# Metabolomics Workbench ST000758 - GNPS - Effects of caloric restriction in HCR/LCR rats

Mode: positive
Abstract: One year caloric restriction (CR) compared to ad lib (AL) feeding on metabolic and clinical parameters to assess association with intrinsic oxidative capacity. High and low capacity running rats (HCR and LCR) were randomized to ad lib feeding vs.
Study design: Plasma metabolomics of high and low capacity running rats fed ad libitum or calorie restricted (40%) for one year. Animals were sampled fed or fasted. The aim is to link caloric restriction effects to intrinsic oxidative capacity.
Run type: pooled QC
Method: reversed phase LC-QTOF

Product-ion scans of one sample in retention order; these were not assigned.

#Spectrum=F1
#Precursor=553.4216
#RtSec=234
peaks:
59.0632 | 23.8
109.1066 | 2.9
489.4465 | 3.1
489.4624 | 13.8
489.4720 | 6.2
493.3476 | 9.3
517.4619 | 28.5
535.4633 | 16.1
553.4164 | 100.0
//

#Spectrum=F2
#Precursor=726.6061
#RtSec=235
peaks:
71.0877 | 3.0
113.1359 | 4.1
149.0246 | 38.3
167.0331 | 13.3
261.1448 | 9.7
279.1612 | 13.5
279.8744 | 3.0
286.1759 | 1.0
336.2650 | 20.9
391.2823 | 100.0
397.2935 | 11.1
398.2909 | 15.5
415.3127 | 2.4
726.6061 | 12.9
//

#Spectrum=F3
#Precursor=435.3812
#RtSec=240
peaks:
59.0614 | 5.8
88.1150 | 12.4
100.1148 | 8.1
117.0136 | 6.3
121.1025 | 4.3
137.0946 | 4.6
165.0316 | 6.9
183.0432 | 17.9
229.0020 | 37.0
256.9623 | 18.0
274.9782 | 6.5
314.9492 | 6.9
333.1153 | 7.1
372.9814 | 7.6
374.9397 | 5.7
374.9671 | 15.1
379.1066 | 3.8
379.1231 | 3.8
392.9804 | 11.6
399.3515 | 5.9
400.3302 | 7.8
403.3065 | 7.9
417.1603 | 6.0
417.3395 | 4.0
417.3737 | 64.4
418.1628 | 57.0
418.3419 | 24.0
435.3791 | 100.0
//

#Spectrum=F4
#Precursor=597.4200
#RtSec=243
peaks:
219.1752 | 1.6
246.2299 | 1.0
299.2566 | 1.1
317.1775 | 6.1
317.2120 | 1.4
319.1849 | 1.6
319.1989 | 0.8
331.1958 | 2.4
337.2004 | 2.8
372.9493 | 2.8
390.3590 | 1.2
397.2968 | 2.1
434.3009 | 1.3
493.3239 | 1.4
516.4780 | 2.1
524.2305 | 1.1
526.4622 | 5.6
537.3008 | 2.5
538.3752 | 1.1
544.4823 | 12.2
561.4873 | 2.4
562.4926 | 53.7
579.3016 | 1.5
579.4009 | 1.1
580.1614 | 1.5
580.2764 | 6.4
580.5001 | 19.9
597.4183 | 100.0
//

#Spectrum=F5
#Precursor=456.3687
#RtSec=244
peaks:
57.0729 | 3.1
71.0886 | 3.5
127.0735 | 6.5
135.1186 | 3.4
161.1320 | 3.3
177.1633 | 3.2
259.2378 | 3.2
267.2312 | 3.9
279.2292 | 3.8
297.2389 | 4.8
315.3019 | 18.1
317.3245 | 7.7
333.3146 | 28.0
335.3419 | 3.6
351.3260 | 49.0
361.3130 | 14.9
377.3361 | 4.4
379.3271 | 13.7
395.3456 | 3.1
395.3575 | 9.8
396.2948 | 5.3
397.3142 | 3.7
414.2753 | 3.2
414.3004 | 3.2
415.2725 | 5.3
421.3360 | 3.8
439.3415 | 100.0
456.3649 | 54.4
//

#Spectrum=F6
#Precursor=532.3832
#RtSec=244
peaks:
55.0579 | 1.2
83.0489 | 1.5
129.0597 | 1.8
133.0684 | 1.9
163.1455 | 4.1
191.1820 | 11.2
251.2367 | 7.7
269.2090 | 2.7
279.1136 | 10.8
283.2268 | 10.9
289.2932 | 16.5
325.3201 | 39.4
353.3010 | 15.2
360.1665 | 3.1
370.3298 | 37.4
399.2789 | 9.7
473.2509 | 24.6
474.2923 | 7.0
497.3767 | 14.4
515.3463 | 61.7
532.3793 | 100.0
//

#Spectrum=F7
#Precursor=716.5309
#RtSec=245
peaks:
89.0641 | 1.1
133.0594 | 1.1
149.0245 | 6.6
167.0318 | 1.1
177.0898 | 27.2
279.1561 | 1.6
326.2678 | 0.7
326.3412 | 13.5
391.2867 | 19.5
503.2675 | 0.9
596.4092 | 1.4
614.1769 | 3.2
614.1921 | 1.0
620.4336 | 1.5
699.3807 | 1.0
699.5413 | 1.0
716.5334 | 100.0
//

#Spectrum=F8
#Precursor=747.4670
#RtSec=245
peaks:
149.0233 | 8.0
163.1158 | 2.9
184.0804 | 3.1
219.1665 | 6.7
219.1773 | 2.4
294.1046 | 9.1
340.3409 | 5.6
357.2222 | 2.9
357.2302 | 7.1
391.2845 | 4.5
413.2561 | 3.1
506.1704 | 5.1
506.1932 | 30.5
521.3189 | 3.4
562.2598 | 45.3
618.3132 | 100.0
618.3433 | 6.2
674.3813 | 50.6
687.1288 | 4.0
687.3268 | 5.9
730.4263 | 14.3
730.4477 | 17.0
747.4750 | 47.8
//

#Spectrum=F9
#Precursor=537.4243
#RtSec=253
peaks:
59.0628 | 19.4
149.0442 | 0.8
281.0484 | 4.0
282.0535 | 4.5
312.9268 | 1.1
326.9547 | 2.4
337.1978 | 2.0
337.2114 | 0.6
355.2170 | 0.6
361.0905 | 0.6
372.9394 | 4.1
375.2929 | 0.8
416.0327 | 1.3
416.9605 | 1.7
417.1537 | 4.7
417.2867 | 6.1
433.2730 | 1.9
435.1703 | 1.1
477.1844 | 2.5
477.3255 | 12.5
479.3642 | 1.1
495.3400 | 2.7
504.1045 | 5.0
520.1332 | 2.3
537.4225 | 100.0
//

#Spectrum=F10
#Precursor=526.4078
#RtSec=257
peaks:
89.0605 | 1.2
133.0652 | 14.5
133.0861 | 2.2
136.0642 | 1.5
177.0913 | 91.3
326.1415 | 1.5
327.1840 | 38.7
375.2483 | 1.2
413.2675 | 1.1
466.4271 | 1.2
473.4297 | 1.5
491.3608 | 2.1
491.4594 | 1.2
509.3928 | 6.6
509.4318 | 3.6
524.7143 | 1.2
526.4126 | 100.0
//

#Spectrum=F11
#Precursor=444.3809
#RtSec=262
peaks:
153.1281 | 66.5
165.0938 | 7.7
171.1619 | 23.4
172.9429 | 7.8
217.9436 | 26.4
257.2395 | 19.1
311.2938 | 100.0
315.2596 | 21.2
427.3087 | 61.7
427.3823 | 49.3
427.3946 | 24.7
//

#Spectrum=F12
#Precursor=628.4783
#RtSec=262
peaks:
105.0744 | 2.4
119.0814 | 2.5
133.0641 | 3.2
177.0909 | 41.0
223.0590 | 11.2
266.9977 | 5.7
281.0362 | 1.6
281.0563 | 4.7
285.0121 | 0.8
341.0049 | 1.7
341.0239 | 4.3
355.0554 | 1.8
355.0756 | 17.5
371.1025 | 27.2
372.1080 | 0.9
401.1958 | 2.8
415.2228 | 3.8
415.2408 | 9.2
429.0947 | 2.9
445.1129 | 4.9
560.3196 | 3.3
593.1482 | 2.3
611.1536 | 5.8
611.1780 | 6.9
611.4219 | 15.5
611.4453 | 2.3
611.4746 | 2.3
628.4771 | 100.0
//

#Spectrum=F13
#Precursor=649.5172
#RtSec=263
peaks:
86.0977 | 0.5
88.1166 | 2.0
184.0743 | 34.0
185.0753 | 10.5
186.0812 | 4.7
301.1227 | 1.4
324.3380 | 0.7
392.2816 | 1.2
562.3906 | 5.0
619.3314 | 2.0
649.5200 | 100.0
//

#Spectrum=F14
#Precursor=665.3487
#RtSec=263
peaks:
59.0553 | 1.2
119.0858 | 13.6
133.0595 | 3.5
133.0693 | 3.5
237.1643 | 15.0
279.1147 | 2.5
279.1289 | 2.5
411.1826 | 9.1
517.0028 | 13.6
603.4267 | 22.1
665.3425 | 100.0
665.3580 | 33.5
//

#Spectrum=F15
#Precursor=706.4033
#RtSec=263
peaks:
88.1125 | 20.9
184.0712 | 19.6
184.0863 | 12.2
185.0827 | 15.6
321.2495 | 6.5
414.3065 | 60.1
415.2969 | 11.0
415.3127 | 6.1
646.2433 | 30.6
671.5513 | 14.0
706.3958 | 100.0
//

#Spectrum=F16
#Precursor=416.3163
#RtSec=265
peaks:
57.0709 | 4.6
88.1132 | 2.7
101.0610 | 4.9
107.0484 | 12.0
111.0479 | 4.1
113.0993 | 2.1
129.0508 | 2.2
133.0625 | 2.2
135.0818 | 45.0
147.1161 | 3.5
175.1155 | 6.4
191.1423 | 38.6
193.1214 | 13.9
219.2058 | 4.3
247.2036 | 12.7
249.1792 | 6.6
255.1891 | 9.3
257.9641 | 7.8
287.1658 | 32.5
299.1761 | 8.4
343.2245 | 82.4
381.3345 | 11.3
388.3761 | 7.6
399.1965 | 5.8
399.2507 | 50.9
399.3232 | 29.3
399.3381 | 16.4
416.3145 | 100.0
//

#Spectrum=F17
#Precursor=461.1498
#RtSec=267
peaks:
69.0709 | 3.9
71.0645 | 9.1
125.0611 | 7.5
149.0652 | 21.4
177.0558 | 40.2
179.0701 | 13.8
191.1045 | 3.6
217.1423 | 6.8
219.1006 | 9.2
229.1395 | 2.3
252.9455 | 9.9
315.0758 | 2.7
355.0583 | 2.9
365.1894 | 6.4
401.2302 | 3.1
401.3453 | 9.3
419.3476 | 51.3
419.3704 | 15.9
425.3349 | 3.2
443.3525 | 100.0
//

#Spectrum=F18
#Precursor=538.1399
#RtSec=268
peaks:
59.0622 | 1.1
149.0464 | 1.4
207.0333 | 30.9
209.0121 | 1.6
221.0802 | 1.7
223.0636 | 100.0
225.0410 | 18.5
227.0176 | 3.5
265.0154 | 2.3
281.0525 | 90.1
282.0607 | 1.6
283.0417 | 2.3
297.0842 | 13.9
299.0627 | 39.7
301.0508 | 1.4
326.9650 | 2.0
341.0262 | 2.6
345.9805 | 1.0
400.9800 | 2.8
478.3154 | 1.2
496.3231 | 1.2
503.0998 | 10.2
503.1317 | 5.0
521.0856 | 1.9
521.1238 | 44.5
//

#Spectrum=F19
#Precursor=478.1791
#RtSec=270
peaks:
73.0490 | 3.2
88.1129 | 65.5
191.0001 | 2.1
207.0322 | 13.1
209.0111 | 1.8
221.0840 | 11.9
223.0633 | 27.5
225.0439 | 7.4
239.0936 | 6.0
265.0200 | 6.9
266.9993 | 17.7
268.9768 | 1.6
281.0508 | 59.2
283.0292 | 2.5
285.0155 | 3.5
297.0832 | 41.0
299.0618 | 12.7
355.0699 | 62.9
355.1088 | 1.2
371.1023 | 100.0
461.1446 | 1.8
461.1622 | 1.4
478.1783 | 37.8
//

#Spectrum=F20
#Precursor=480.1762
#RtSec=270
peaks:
88.1130 | 11.8
207.0365 | 9.1
222.0837 | 11.9
223.0604 | 12.6
223.0801 | 11.2
225.0459 | 10.1
225.0648 | 8.8
268.9944 | 17.9
270.9735 | 8.0
281.0550 | 25.1
282.0549 | 12.0
283.0456 | 35.6
297.0815 | 12.3
299.0572 | 9.5
299.0812 | 13.1
355.0728 | 32.6
356.0675 | 7.9
357.0659 | 73.5
371.0942 | 22.7
371.1146 | 8.1
372.0995 | 16.1
373.1045 | 100.0
420.3314 | 60.1
438.3398 | 13.2
445.3624 | 11.5
463.3676 | 18.1
463.3911 | 10.9
480.1733 | 40.9
//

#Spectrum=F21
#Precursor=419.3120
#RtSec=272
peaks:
71.0873 | 4.6
127.1478 | 32.6
149.0215 | 100.0
167.0437 | 19.0
275.0247 | 48.8
384.3182 | 28.8
401.3786 | 14.7
402.3335 | 7.4
419.3144 | 71.5
//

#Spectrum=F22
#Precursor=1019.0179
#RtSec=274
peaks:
343.3506 | 3.8
344.3506 | 100.0
681.6844 | 75.6
1019.0168 | 16.8
//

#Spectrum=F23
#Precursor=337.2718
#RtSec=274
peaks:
69.0728 | 9.2
71.0884 | 9.3
156.9768 | 13.8
157.0184 | 20.8
216.9414 | 13.6
216.9534 | 8.1
234.9578 | 42.3
276.9491 | 36.8
277.1265 | 9.2
279.0907 | 100.0
282.2757 | 18.6
302.1800 | 38.4
319.2388 | 49.3
319.3042 | 9.9
337.2681 | 44.0
//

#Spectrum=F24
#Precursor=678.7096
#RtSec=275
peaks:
83.0866 | 1.1
128.1062 | 1.1
135.1158 | 1.3
139.1499 | 1.1
154.1302 | 1.3
192.1848 | 1.0
207.2077 | 1.4
240.2283 | 1.4
268.2682 | 1.5
269.2722 | 1.2
297.3028 | 1.2
304.3091 | 8.6
305.3138 | 4.6
306.3202 | 1.6
321.3225 | 4.8
322.3191 | 14.5
323.3224 | 12.3
324.3239 | 5.5
338.3419 | 44.1
339.3460 | 100.0
340.3488 | 96.9
341.0940 | 13.3
341.3505 | 43.5
616.2661 | 1.6
618.1819 | 1.9
618.2977 | 1.1
661.4841 | 1.2
676.5084 | 1.1
//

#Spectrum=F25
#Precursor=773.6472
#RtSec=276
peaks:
184.0753 | 5.2
185.0784 | 1.3
376.2885 | 5.5
383.3350 | 1.0
394.3025 | 2.4
419.3180 | 3.5
435.3411 | 1.2
435.4033 | 7.5
436.3113 | 100.0
436.4077 | 7.1
454.3275 | 4.2
711.4826 | 1.1
771.2010 | 1.2
773.6433 | 65.9
//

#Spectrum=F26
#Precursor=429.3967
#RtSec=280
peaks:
57.0712 | 3.2
67.0568 | 8.4
67.0697 | 1.1
81.0718 | 5.0
95.0871 | 7.5
109.1030 | 55.8
127.1100 | 12.0
127.1206 | 1.6
165.0855 | 1.8
166.9823 | 6.8
181.0015 | 7.1
181.0520 | 2.8
196.9934 | 1.5
225.1585 | 4.2
267.2711 | 5.7
369.2050 | 5.4
393.3712 | 66.9
411.3234 | 1.4
411.3814 | 100.0
429.3965 | 16.0
//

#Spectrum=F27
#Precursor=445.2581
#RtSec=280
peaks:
83.0911 | 5.9
97.0994 | 4.3
164.9830 | 2.8
165.0936 | 8.3
167.0682 | 16.7
172.9464 | 8.5
179.0005 | 15.9
180.9817 | 14.5
195.0062 | 12.0
279.2327 | 3.6
341.0078 | 29.9
427.2506 | 100.0
427.3749 | 4.5
428.3310 | 17.9
428.3727 | 40.2
445.2557 | 22.8
//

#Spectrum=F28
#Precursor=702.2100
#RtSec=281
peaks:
73.0483 | 1.3
149.0429 | 3.3
184.0758 | 7.1
207.0348 | 8.4
221.0869 | 2.7
223.0619 | 2.7
265.0177 | 1.9
266.9966 | 6.9
277.1882 | 2.6
281.0505 | 14.1
285.0051 | 3.3
297.0866 | 8.3
315.0864 | 2.1
341.0189 | 16.7
355.0708 | 58.6
371.1011 | 46.2
429.0892 | 37.7
445.1219 | 41.1
450.2416 | 2.5
463.1231 | 2.5
519.1334 | 8.0
643.2870 | 9.6
643.3110 | 8.3
644.2964 | 63.4
644.3293 | 2.0
667.1415 | 3.0
667.1716 | 16.5
702.2158 | 100.0
//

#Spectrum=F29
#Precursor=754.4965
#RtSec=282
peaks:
86.0975 | 1.1
87.0779 | 2.4
132.1361 | 3.3
184.0723 | 2.3
228.9973 | 1.1
279.1066 | 1.2
338.3373 | 16.6
417.1573 | 100.0
621.3061 | 12.6
621.3380 | 3.0
671.1813 | 3.7
694.3540 | 13.6
737.2484 | 19.4
737.2935 | 1.6
754.4888 | 22.1
//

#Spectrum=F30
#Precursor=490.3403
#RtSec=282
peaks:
249.0697 | 7.0
305.1310 | 18.4
361.1945 | 61.0
417.2565 | 44.0
473.1427 | 1.3
473.3193 | 100.0
//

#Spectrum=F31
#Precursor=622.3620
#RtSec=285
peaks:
159.0813 | 1.7
215.1444 | 4.5
216.1476 | 3.5
223.0533 | 17.5
224.0561 | 9.3
241.0633 | 2.2
242.1994 | 1.6
243.1749 | 1.7
271.2071 | 7.9
272.2104 | 10.5
279.1157 | 15.3
280.1185 | 11.8
297.1264 | 2.1
298.1317 | 1.6
335.1783 | 11.2
336.1814 | 16.7
377.0930 | 1.7
397.0602 | 4.2
398.0648 | 4.6
433.1539 | 4.9
434.1595 | 6.6
453.1239 | 15.5
454.1270 | 27.3
509.1860 | 34.5
510.1899 | 100.0
565.2466 | 12.7
566.2519 | 74.8
620.3243 | 3.4
//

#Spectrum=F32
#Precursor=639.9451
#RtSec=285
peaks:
215.1430 | 1.9
216.1487 | 1.4
223.0532 | 7.3
224.0565 | 4.3
271.2076 | 3.4
272.2111 | 4.4
279.1157 | 6.1
280.1191 | 5.5
281.1232 | 1.4
335.1772 | 4.9
336.1815 | 6.7
337.1852 | 1.8
397.0607 | 1.4
398.0647 | 1.9
434.1566 | 1.2
453.1233 | 6.5
454.1271 | 11.7
455.1289 | 4.1
509.1863 | 13.1
510.1902 | 40.3
511.1923 | 18.1
565.2463 | 4.4
566.2518 | 27.4
567.2553 | 15.6
621.3108 | 2.4
622.3137 | 100.0
623.3184 | 81.6
//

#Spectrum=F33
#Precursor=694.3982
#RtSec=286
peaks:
74.0992 | 7.5
155.0086 | 0.7
184.0691 | 2.4
184.0800 | 1.8
185.0814 | 0.8
453.1205 | 1.5
509.1749 | 2.5
565.2379 | 1.7
579.5343 | 49.5
621.3083 | 15.7
621.3594 | 1.0
627.3440 | 1.0
645.3337 | 1.1
694.3997 | 100.0
//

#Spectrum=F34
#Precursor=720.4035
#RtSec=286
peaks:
100.1132 | 5.7
184.0734 | 18.2
185.0779 | 4.0
186.0177 | 0.7
367.1005 | 0.7
368.1131 | 1.9
621.3066 | 8.2
621.3344 | 0.9
678.2755 | 2.2
702.5637 | 2.0
720.4139 | 100.0
//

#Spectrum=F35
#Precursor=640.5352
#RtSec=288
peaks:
215.1420 | 1.4
216.1459 | 1.2
223.0516 | 3.9
224.0554 | 3.3
225.0569 | 1.5
271.2055 | 2.0
272.2088 | 3.1
273.2119 | 2.1
279.1145 | 3.4
280.1176 | 4.1
281.1205 | 2.6
335.1774 | 3.4
336.1808 | 5.0
337.1837 | 4.2
398.0631 | 1.3
399.0659 | 1.1
453.1221 | 2.1
454.1260 | 6.6
455.1283 | 7.8
509.1841 | 3.2
510.1889 | 19.2
511.1907 | 31.4
566.2510 | 8.9
567.2537 | 31.9
621.3212 | 1.7
622.3151 | 5.7
623.3152 | 100.0
//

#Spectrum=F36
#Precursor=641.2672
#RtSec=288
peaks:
223.0519 | 1.4
224.0565 | 1.2
272.2100 | 1.2
280.1189 | 1.8
281.1209 | 1.3
336.1819 | 2.0
337.1851 | 1.5
338.1851 | 1.1
454.1274 | 1.2
455.1284 | 3.2
456.1302 | 2.5
510.1885 | 2.8
511.1903 | 12.0
512.1939 | 15.5
567.2542 | 5.6
568.2573 | 14.9
623.3167 | 7.3
624.3197 | 100.0
//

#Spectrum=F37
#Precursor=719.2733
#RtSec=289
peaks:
125.0020 | 0.7
184.0731 | 31.3
367.0897 | 0.6
385.1005 | 0.7
463.3259 | 0.5
465.3470 | 3.3
621.3289 | 0.7
659.2534 | 1.5
677.2705 | 1.8
695.2907 | 1.0
701.5573 | 4.3
716.9432 | 0.8
719.2766 | 100.0
//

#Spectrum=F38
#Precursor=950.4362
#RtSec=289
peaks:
295.2245 | 0.9
313.1446 | 0.9
330.2668 | 5.0
335.1688 | 2.1
509.1864 | 1.1
565.2393 | 6.5
565.2798 | 2.7
621.3087 | 71.5
622.2968 | 3.4
638.3405 | 32.5
640.2788 | 2.1
644.2900 | 2.5
659.2433 | 2.5
719.2844 | 0.9
774.3569 | 3.8
945.3672 | 1.5
945.4094 | 1.5
947.4136 | 3.6
950.4357 | 100.0
//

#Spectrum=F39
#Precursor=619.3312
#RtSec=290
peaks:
368.9310 | 45.4
559.2365 | 27.9
584.4514 | 100.0
602.3481 | 29.0
602.4901 | 58.0
619.3296 | 29.4
//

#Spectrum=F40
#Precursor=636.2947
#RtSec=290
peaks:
269.1974 | 1.2
281.1037 | 1.3
321.1587 | 3.4
337.1555 | 10.6
429.3683 | 1.0
430.3779 | 2.1
451.1042 | 1.6
453.1104 | 2.7
494.9559 | 1.1
507.1774 | 1.7
509.1790 | 8.3
563.2553 | 6.0
565.2537 | 3.6
576.4388 | 1.2
589.2872 | 6.8
601.3734 | 1.9
619.2948 | 100.0
621.3110 | 19.1
621.3499 | 2.4
//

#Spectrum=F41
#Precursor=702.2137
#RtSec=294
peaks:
124.9994 | 2.4
147.0672 | 1.9
184.0733 | 76.0
223.0664 | 14.6
267.0018 | 8.9
281.0534 | 10.6
285.0106 | 5.2
297.0818 | 8.3
299.0626 | 5.8
315.0966 | 7.0
341.0201 | 22.1
355.0706 | 46.4
359.0306 | 6.6
371.1021 | 43.8
389.1112 | 2.1
415.0357 | 2.2
429.0892 | 34.9
445.1223 | 32.9
503.0965 | 2.0
519.1324 | 3.0
642.2496 | 1.7
643.2964 | 10.3
644.2980 | 31.5
651.1334 | 3.0
667.1634 | 6.2
667.1935 | 4.5
685.2002 | 3.1
702.2115 | 100.0
//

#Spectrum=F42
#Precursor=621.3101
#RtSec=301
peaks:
117.0122 | 0.6
147.0253 | 0.6
213.1663 | 0.6
215.1444 | 0.6
223.0533 | 2.3
241.1949 | 1.1
271.2148 | 1.0
279.1174 | 1.9
321.0409 | 1.1
335.1810 | 2.3
363.1685 | 0.6
377.0866 | 2.2
433.1451 | 0.6
453.1248 | 4.0
453.2726 | 0.6
479.1755 | 0.7
501.3474 | 0.9
509.1856 | 13.3
535.2366 | 2.2
561.3470 | 2.2
565.2483 | 18.0
579.3533 | 0.7
591.2614 | 0.6
591.3073 | 2.7
619.3178 | 1.7
621.3118 | 100.0
//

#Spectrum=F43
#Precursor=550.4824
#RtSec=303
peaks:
88.1125 | 46.2
221.0829 | 4.4
231.1338 | 3.0
281.0498 | 3.7
293.0950 | 8.7
297.0890 | 4.5
317.0872 | 4.2
318.1162 | 6.1
319.1917 | 4.5
367.1047 | 3.1
378.1300 | 5.6
381.1349 | 4.6
437.1927 | 4.9
438.1796 | 5.4
438.1956 | 4.8
487.4568 | 3.3
490.2528 | 16.4
494.2525 | 4.3
494.2723 | 2.6
497.4396 | 4.0
507.3780 | 2.8
508.2616 | 3.5
509.3159 | 2.7
515.4560 | 5.7
532.4033 | 6.8
533.2829 | 3.4
533.4510 | 6.7
550.4844 | 100.0
//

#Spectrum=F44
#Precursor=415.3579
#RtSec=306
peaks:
57.0731 | 0.7
85.0655 | 6.8
111.1185 | 3.1
123.0798 | 6.5
149.0939 | 2.4
151.0756 | 37.2
177.0941 | 15.7
191.1047 | 15.6
205.1184 | 10.6
219.1367 | 1.5
303.0823 | 3.4
341.2988 | 17.5
341.3104 | 10.9
387.3447 | 7.7
415.3619 | 100.0
//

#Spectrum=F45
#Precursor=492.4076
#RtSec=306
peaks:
60.0841 | 2.9
102.1276 | 100.0
251.0468 | 32.3
307.1056 | 14.8
307.1170 | 3.7
363.1688 | 55.1
369.0117 | 4.1
419.2263 | 37.2
419.2524 | 18.8
462.2765 | 4.5
474.4682 | 2.3
475.2877 | 39.8
475.3161 | 10.4
//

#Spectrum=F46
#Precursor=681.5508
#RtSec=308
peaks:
86.0968 | 0.6
468.4764 | 2.5
474.4621 | 0.6
474.4858 | 0.5
492.4883 | 0.8
498.4868 | 12.0
561.3510 | 0.6
621.3015 | 0.6
622.4792 | 25.6
639.3190 | 2.7
681.5515 | 100.0
//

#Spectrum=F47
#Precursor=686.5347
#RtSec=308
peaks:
184.0734 | 19.9
280.2567 | 4.4
474.4629 | 23.7
474.4846 | 2.9
492.4783 | 19.0
498.4882 | 2.9
514.4539 | 23.9
638.4459 | 36.3
656.9908 | 6.8
675.5396 | 100.0
684.3491 | 6.9
686.5277 | 81.2
//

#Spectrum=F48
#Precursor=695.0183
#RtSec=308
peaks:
86.0972 | 1.9
184.0696 | 0.8
203.0481 | 0.6
236.2374 | 2.2
252.2308 | 1.0
280.2666 | 1.2
281.2627 | 1.0
286.9419 | 1.2
346.0041 | 1.3
448.7832 | 1.8
449.2983 | 0.7
474.4642 | 10.7
475.4742 | 4.1
492.4757 | 7.8
493.4780 | 5.4
579.5380 | 5.3
603.5053 | 1.0
654.4136 | 4.0
655.4078 | 1.3
655.4368 | 1.9
664.9739 | 3.2
665.4799 | 8.7
680.8903 | 1.1
686.0059 | 0.8
692.3474 | 2.4
692.7661 | 1.2
692.7909 | 1.1
695.0164 | 100.0
//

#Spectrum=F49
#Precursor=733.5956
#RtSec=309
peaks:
184.0725 | 37.0
185.0727 | 1.5
414.2980 | 3.3
657.5314 | 1.2
673.4420 | 1.2
675.5392 | 100.0
733.5908 | 17.9
//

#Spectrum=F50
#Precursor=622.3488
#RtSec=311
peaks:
225.0682 | 2.0
271.2051 | 1.2
279.1129 | 1.8
336.1843 | 1.1
343.0900 | 1.1
381.0673 | 4.0
399.1435 | 1.1
437.1282 | 13.5
453.1187 | 1.3
454.1228 | 1.3
493.1908 | 24.9
510.1785 | 1.8
510.1960 | 2.5
549.2546 | 23.5
566.2297 | 1.1
566.2510 | 1.9
603.3867 | 1.3
605.3138 | 100.0
605.4178 | 2.4
//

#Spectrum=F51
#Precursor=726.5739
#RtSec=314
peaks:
124.9975 | 6.2
184.0740 | 100.0
541.4905 | 7.8
542.4828 | 19.1
542.5169 | 3.9
543.4850 | 35.9
543.5178 | 5.1
666.4746 | 29.0
667.4739 | 96.4
709.4104 | 5.3
724.2285 | 4.3
//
